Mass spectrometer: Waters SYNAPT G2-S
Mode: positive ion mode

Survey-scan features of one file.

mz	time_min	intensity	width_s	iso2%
237.150	2.42	1.3e3	54	-
207.139	2.48	3.2e3	41	-
280.119	2.48	2.9e3	58	-
354.135	2.48	2.6e3	16	-
424.165	2.48	2.6e3	49	-
453.173	2.48	2.5e3	37	-
355.101	2.48	2.3e3	50	-
133.065	2.48	2.3e3	58	-
189.128	2.48	2.2e3	49	-
379.172	2.48	2.0e3	37	-
305.099	2.48	1.5e3	24	-
417.175	2.48	1.4e3	58	-
263.090	2.54	3.4e3	29	-
291.121	2.54	2.4e3	24	-
346.132	2.54	2.2e3	62	-
455.188	2.54	2.1e3	53	-
161.061	2.54	2.0e3	78	-
325.163	2.54	1.9e3	41	-
368.114	2.54	1.7e3	17	-
279.085	2.54	1.6e3	33	-
125.097	2.54	1.6e3	24	-
123.118	2.54	1.3e3	20	-
443.190	2.62	3.5e3	17	-
235.096	2.62	3.1e3	34	-
215.105	2.62	2.9e3	29	-
451.158	2.62	2.3e3	29	-
121.102	2.62	2.3e3	58	-
471.183	2.62	2.1e3	20	-
195.101	2.62	2.0e3	29	-
109.102	2.62	1.5e3	49	-
139.076	2.62	1.5e3	22	-
297.131	2.62	1.2e3	42	-
277.104	2.62	1.1e3	20	-
137.097	2.68	3.5e3	34	-
183.102	2.68	3.3e3	17	-
445.168	2.68	2.8e3	29	-
314.198	2.68	2.1e3	29	-
175.112	2.68	2.0e3	95	-
323.146	2.68	1.8e3	61	-
531.204	2.68	1.7e3	34	-
201.957	2.68	1.7e3	17	-
201.164	2.68	1.5e3	78	-
163.112	2.68	1.4e3	71	-
175.076	2.68	1.2e3	41	-
139.113	2.68	9.0e2	17	-
159.117	2.76	2.5e3	51	-
419.094	2.76	1.9e3	45	-
194.081	2.76	1.8e3	22	-
141.070	2.76	7.6e2	94	-
151.076	2.82	3.7e3	29	-
109.066	2.82	3.5e3	24	-
337.163	2.82	2.5e3	69	-
193.086	2.82	2.3e3	66	-
359.131	2.90	3.6e3	36	-
161.133	2.90	1.2e3	49	-
431.132	2.90	4.7e2	33	-
307.115	2.96	3.8e3	20	-
111.081	2.96	3.1e3	17	-
407.094	2.96	3.1e3	29	-
377.158	2.96	2.6e3	37	-
251.089	2.96	2.2e3	17	-
388.233	2.96	2.0e3	20	-
266.138	2.96	5.5e2	29	-
235.133	3.02	3.6e3	15	-
189.092	3.02	3.5e3	44	-
161.097	3.02	3.5e3	70	-
275.129	3.02	3.3e3	20	-
253.142	3.02	2.9e3	29	-
217.123	3.02	2.0e3	57	-
219.175	3.02	1.2e3	61	-
169.101	3.02	7.9e2	29	-
357.152	3.02	6.7e2	32	-
123.081	3.10	3.4e3	29	-
405.116	3.10	3.1e3	20	-
201.126	3.10	2.8e3	53	-
323.157	3.10	2.7e3	33	-
265.143	3.10	2.6e3	17	-
411.165	3.10	2.0e3	20	-
326.138	3.10	1.9e3	40	-
297.168	3.10	1.9e3	25	-
252.125	3.10	1.9e3	29	-
313.110	3.10	1.5e3	37	-
353.122	3.10	1.1e3	36	-
251.164	3.10	1.0e3	45	-
348.147	3.10	1.0e3	29	-
261.113	3.10	7.8e2	33	-
171.150	3.10	6.7e2	179	-
449.140	3.10	6.4e2	20	-
332.152	3.16	3.6e3	25	-
173.097	3.16	2.6e3	29	-
374.254	3.16	2.2e3	32	-
193.051	3.16	1.3e3	29	-
306.136	3.16	1.2e3	45	-
159.081	3.16	1.0e3	54	-
223.063	3.16	1.0e3	45	-
147.044	3.24	3.5e3	17	-
287.125	3.24	3.3e3	33	-
229.123	3.24	2.5e3	52	-
371.130	3.24	2.4e3	20	-
465.172	3.24	1.9e3	54	-
173.133	3.24	1.9e3	53	-
315.131	3.24	1.2e3	33	-
413.143	3.24	9.8e2	29	-
310.134	3.24	7.0e2	20	-
185.133	3.24	4.8e2	42	-
188.071	3.30	3.6e3	13	-
231.101	3.30	3.0e3	42	-
514.171	3.30	2.3e3	24	-
279.120	3.30	2.2e3	20	-
293.101	3.30	2.1e3	13	-
448.254	3.30	1.8e3	20	-
357.188	3.30	1.5e3	44	-
289.105	3.30	1.4e3	32	-
277.105	3.38	3.7e3	17	-
287.146	3.38	2.9e3	20	-
233.154	3.38	2.7e3	20	-
409.182	3.38	2.2e3	32	-
293.173	3.38	1.9e3	24	-
136.932	3.38	1.1e3	162	-
255.159	3.38	1.1e3	25	-
474.203	3.38	6.2e2	20	-
269.137	3.43	3.6e3	17	-
295.152	3.43	3.5e3	99	-
429.187	3.43	3.1e3	28	-
263.127	3.43	2.7e3	17	-
295.188	3.43	2.1e3	37	-
282.132	3.43	1.7e3	28	-
371.168	3.43	1.6e3	40	-
292.121	3.43	1.5e3	20	-
314.140	3.43	1.2e3	20	-
229.142	3.43	1.1e3	28	-
305.136	3.49	3.8e3	28	-
117.071	3.49	3.3e3	15	-
225.044	3.49	3.0e3	28	-
447.198	3.49	2.5e3	28	-
231.062	3.49	1.5e3	20	-
139.988	3.49	1.4e3	77	-
463.124	3.49	1.3e3	33	-
409.220	3.49	5.0e2	49	-
149.060	3.57	3.3e3	20	-
309.168	3.57	2.9e3	33	-
401.114	3.57	2.3e3	28	-
321.167	3.57	1.7e3	33	-
427.229	3.57	1.3e3	28	-
401.141	3.63	3.5e3	25	-
271.152	3.63	3.4e3	24	-
137.097	3.63	2.8e3	20	-
261.110	3.63	1.9e3	28	-
431.187	3.63	1.7e3	57	-
414.269	3.63	6.7e2	49	-
167.107	3.71	3.2e3	17	-
183.101	3.71	3.1e3	20	-
121.102	3.71	2.8e3	32	-
153.055	3.71	2.6e3	17	-
477.136	3.71	2.4e3	32	-
298.050	3.71	2.3e3	17	-
221.117	3.71	2.1e3	17	-
203.108	3.71	2.0e3	49	-
505.130	3.71	1.8e3	17	-
213.024	3.71	1.5e3	20	-
279.122	3.71	1.3e3	25	-
267.158	3.71	1.1e3	50	-
185.118	3.71	1.1e3	20	-
173.079	3.71	8.9e2	32	-
241.143	3.71	7.2e2	35	-
214.987	3.71	5.6e2	37	-
273.112	3.77	1.5e3	28	-
147.045	3.77	1.1e3	28	-
152.986	3.77	8.3e2	20	-
109.065	3.77	8.2e2	32	-
421.110	3.85	3.8e3	15	-
443.154	3.85	2.9e3	20	-
405.115	3.85	2.7e3	33	-
313.162	3.85	2.7e3	20	-
377.086	3.85	1.9e3	37	-
245.081	3.85	1.1e3	40	-
125.987	3.85	9.0e2	184	-
413.137	3.85	6.9e2	37	-
398.066	3.85	6.7e2	24	-
185.116	3.91	1.9e3	12	-
173.133	3.91	1.1e3	73	-
117.960	3.91	4.1e2	28	-
144.993	3.97	9.3e2	165	-
181.933	3.97	7.5e2	49	-
192.923	3.97	5.6e2	49	-
187.127	3.97	4.5e2	36	-
351.142	4.05	3.3e3	20	-
140.069	4.05	2.2e3	182	-
523.253	4.05	1.7e3	33	-
308.185	4.05	1.7e3	24	-
245.116	4.05	1.2e3	24	-
271.206	4.05	1.0e3	52	-
281.100	4.10	3.1e3	20	-
182.058	4.10	2.1e3	17	-
151.076	4.10	2.1e3	20	-
281.070	4.10	1.3e3	17	-
279.158	4.10	1.2e3	122	-
563.246	4.10	6.0e2	20	-
233.076	4.18	3.7e3	12	-
397.146	4.18	3.0e3	17	-
237.110	4.18	2.3e3	49	-
335.147	4.18	1.4e3	37	-
175.149	4.18	1.4e3	20	-
326.081	4.24	1.8e3	44	-
294.171	4.24	1.3e3	21	-
253.196	4.24	9.2e2	62	-
309.110	4.24	8.3e2	29	-
354.227	4.32	3.4e3	29	-
460.113	4.32	1.9e3	32	-
123.081	4.32	1.8e3	45	-
187.113	4.32	1.3e3	29	-
405.245	4.32	1.0e3	29	-
435.126	4.32	6.8e2	36	-
185.133	4.32	5.3e2	40	-
370.223	4.38	3.3e3	29	-
451.154	4.38	3.3e3	25	-
752.248	4.38	2.4e3	20	-
195.138	4.38	2.1e3	40	-
137.060	4.38	2.0e3	24	-
234.121	4.38	8.5e2	29	-
203.070	4.44	3.5e3	15	-
545.183	4.44	3.0e3	32	-
233.154	4.44	3.0e3	20	-
173.097	4.44	1.7e3	32	-
235.096	4.44	1.2e3	60	-
263.164	4.44	6.4e2	37	-
165.128	4.52	3.8e3	33	-
172.977	4.52	3.8e3	17	-
223.133	4.52	3.7e3	33	-
163.112	4.52	3.7e3	29	-
744.246	4.52	3.6e3	20	-
301.162	4.52	3.4e3	20	-
175.112	4.52	3.2e3	17	-
141.019	4.52	3.0e3	25	-
211.132	4.52	2.9e3	17	-
201.128	4.52	2.9e3	33	-
292.075	4.52	2.7e3	28	-
382.071	4.52	2.6e3	32	-
205.123	4.52	2.4e3	37	-
157.102	4.52	2.4e3	20	-
387.162	4.52	2.4e3	29	-
284.071	4.52	2.3e3	33	-
177.128	4.52	2.2e3	40	-
199.076	4.52	2.0e3	33	-
171.081	4.52	2.0e3	24	-
239.108	4.52	1.8e3	33	-
181.123	4.52	1.8e3	29	-
561.147	4.52	1.7e3	33	-
143.086	4.52	1.7e3	29	-
159.029	4.52	1.6e3	20	-
407.108	4.52	1.6e3	33	-
132.081	4.52	1.5e3	50	-
183.117	4.52	1.4e3	62	-
353.157	4.52	1.3e3	20	-
167.975	4.52	1.3e3	29	-
171.118	4.52	1.3e3	33	-
211.112	4.52	1.2e3	29	-
402.092	4.52	1.1e3	29	-
232.997	4.52	1.1e3	42	-
281.136	4.52	1.1e3	42	-
415.142	4.52	1.0e3	49	-
297.078	4.52	1.0e3	33	-
217.086	4.52	9.0e2	82	-
154.021	4.52	8.6e2	25	-
145.065	4.52	5.7e2	33	-
110.976	4.52	5.1e2	45	-
445.147	4.58	3.3e3	37	-
221.116	4.58	1.5e3	40	-
266.060	4.58	1.3e3	25	-
339.178	4.58	1.3e3	52	-
124.956	4.58	5.8e2	65	-
131.951	4.58	5.8e2	154	-
331.116	4.58	3.8e2	44	-
273.110	4.66	2.8e3	40	-
147.081	4.66	1.9e3	17	-
112.957	4.66	1.3e3	191	-
114.972	4.66	8.4e2	157	-
130.051	4.72	3.0e3	17	-
373.147	4.72	2.5e3	21	-
376.186	4.72	1.7e3	25	-
486.233	4.72	1.2e3	45	-
209.939	4.72	1.1e3	90	-
287.097	4.72	1.0e3	25	-
303.169	4.72	9.4e2	53	-
306.096	4.72	8.6e2	40	-
413.142	4.80	2.7e3	15	-
281.173	4.80	2.4e3	40	-
223.170	4.80	1.9e3	28	-
291.157	4.80	1.7e3	28	-
154.967	4.80	1.3e3	24	-
113.941	4.80	1.1e3	20	-
307.115	4.86	3.0e3	33	-
165.091	4.86	2.3e3	25	-
250.901	4.86	1.3e3	97	-
159.957	4.86	8.4e2	170	-
217.105	4.86	5.8e2	93	-
138.991	4.86	3.7e2	65	-
125.097	4.91	3.3e3	20	-
341.033	4.91	3.2e3	23	-
385.146	4.91	2.9e3	32	-
171.021	4.91	2.7e3	23	-
535.038	4.91	2.0e3	23	-
285.075	4.91	1.7e3	23	-
196.977	4.91	1.6e3	15	-
219.032	4.91	1.5e3	17	-
250.031	4.91	1.2e3	17	-
400.032	4.91	9.5e2	23	-
469.169	4.91	7.4e2	15	-
149.060	4.91	6.6e2	40	-
214.985	4.91	6.5e2	50	-
191.107	4.99	3.8e3	32	-
149.097	4.99	3.0e3	20	-
229.124	4.99	2.4e3	23	-
121.102	4.99	2.1e3	28	-
131.086	4.99	2.1e3	23	-
467.187	4.99	2.1e3	17	-
481.113	4.99	1.8e3	25	-
203.070	4.99	1.5e3	17	-
383.132	5.05	3.3e3	16	-
207.101	5.05	2.4e3	20	-
181.086	5.05	1.9e3	20	-
405.116	5.05	1.8e3	32	-
316.212	5.05	1.7e3	23	-
191.143	5.05	1.4e3	28	-
300.123	5.05	1.3e3	28	-
411.235	5.05	9.6e2	36	-
263.088	5.05	7.2e2	33	-
465.172	5.05	4.5e2	23	-
290.859	5.05	4.2e2	28	-
235.170	5.13	3.5e3	25	-
191.941	5.13	1.6e3	97	-
167.918	5.13	1.4e3	97	-
411.201	5.13	1.3e3	28	-
158.962	5.13	1.1e3	142	-
245.079	5.13	1.0e3	28	-
141.959	5.13	8.1e2	167	-
311.089	5.13	5.8e2	45	-
187.126	5.13	4.3e2	36	-
193.917	5.13	3.8e2	65	-
309.082	5.13	3.3e2	40	-
268.911	5.19	3.1e3	81	-
217.159	5.19	2.0e3	20	-
208.944	5.19	1.6e3	77	-
245.894	5.19	1.6e3	85	-
218.929	5.19	1.2e3	88	-
236.939	5.19	1.1e3	97	-
142.967	5.19	8.8e2	175	-
184.886	5.19	4.9e2	60	-
237.935	5.19	4.3e2	60	-
179.917	5.19	3.7e2	73	-
150.915	5.19	3.2e2	43	-
233.079	5.27	1.3e3	15	-
194.118	5.27	8.6e2	68	-
309.131	5.27	7.5e2	20	-
309.937	5.27	7.0e2	56	-
192.922	5.27	6.4e2	73	-
286.921	5.27	6.1e2	56	-
101.941	5.27	4.8e2	60	-
179.064	5.27	4.7e2	33	-
227.884	5.27	4.3e2	60	-
123.081	5.33	3.8e3	12	-
203.107	5.33	2.7e3	28	-
175.076	5.33	2.6e3	28	-
283.119	5.33	2.1e3	20	-
289.142	5.33	4.8e2	23	-
489.161	5.33	3.7e2	23	-
239.059	5.38	3.1e3	23	-
254.024	5.38	3.0e3	20	-
245.076	5.38	1.7e3	25	-
255.029	5.38	1.2e3	28	-
210.034	5.38	7.7e2	33	-
113.964	5.46	3.6e3	105	-
401.178	5.46	2.3e3	20	-
115.055	5.46	2.2e3	16	-
497.142	5.46	1.9e3	20	-
117.936	5.46	9.9e2	170	-
440.076	5.46	9.7e2	20	-
156.043	5.46	3.2e2	25	-
137.097	5.52	2.5e3	20	-
151.923	5.52	1.5e3	97	-
130.967	5.52	1.2e3	142	-
192.949	5.52	1.0e3	113	-
441.106	5.52	4.5e2	28	-
393.150	5.60	2.2e3	32	-
410.152	5.60	1.2e3	48	-
209.928	5.60	7.9e2	25	-
373.146	5.66	1.9e3	17	-
345.188	5.66	1.5e3	28	-
792.372	5.66	7.7e2	25	-
145.065	5.74	3.6e3	25	-
486.233	5.74	3.6e3	20	-
166.085	5.74	1.0e3	29	-
277.107	5.74	8.9e2	35	-
793.038	5.74	8.9e2	20	-
415.157	5.74	8.3e2	33	-
436.200	5.80	2.8e3	20	-
239.127	5.80	1.8e3	20	-
211.132	5.80	1.7e3	61	-
233.152	5.80	1.5e3	20	-
126.972	5.80	1.5e3	109	-
